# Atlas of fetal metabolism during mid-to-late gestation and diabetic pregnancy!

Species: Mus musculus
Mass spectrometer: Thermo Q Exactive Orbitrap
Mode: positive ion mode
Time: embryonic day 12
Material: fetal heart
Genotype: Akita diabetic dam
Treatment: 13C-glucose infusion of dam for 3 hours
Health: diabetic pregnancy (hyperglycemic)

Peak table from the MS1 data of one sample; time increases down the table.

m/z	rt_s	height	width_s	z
184.0637	301	2.1e4	22	-
319.1146	301	2.0e4	32	-
135.0666	301	1.9e4	116	-
279.1006	301	1.5e4	26	-
114.0551	304	1.8e5	28	-
838.2020	304	1.6e5	44	1
118.0520	304	1.2e5	38	-
146.0598	304	1.1e5	22	-
118.0781	304	1.1e5	32	-
382.1996	304	8.9e4	122	1
144.0806	304	6.5e4	25	-
316.1612	304	6.2e4	54	-
176.1279	304	5.4e4	54	-
194.0480	304	4.6e4	38	-
543.2337	304	4.0e4	19	-
159.0914	304	3.6e4	28	-
505.3260	304	2.8e4	44	-
732.5514	304	2.7e4	54	-
170.0598	304	2.7e4	16	-
783.5710	304	2.2e4	38	-
129.0659	304	2.1e4	128	-
266.0878	304	2.0e4	28	-
317.1534	304	1.9e4	44	-
139.0500	307	1.2e5	28	-
201.0228	307	7.1e4	31	-
328.2045	307	6.1e4	25	-
450.0953	307	5.5e4	38	-
667.0869	307	4.9e4	34	-
336.0870	307	4.1e4	12	-
310.1491	307	3.1e4	28	-
653.0904	307	3.0e4	22	-
616.2279	307	2.6e4	15	-
186.1235	307	2.5e4	93	-
810.5973	307	2.0e4	25	-
420.1970	307	1.9e4	25	-
808.5817	307	1.8e4	25	-
282.2210	307	1.2e4	15	-
212.1294	310	2.0e5	51	1
157.0606	310	9.4e4	28	-
261.1440	310	7.2e4	38	-
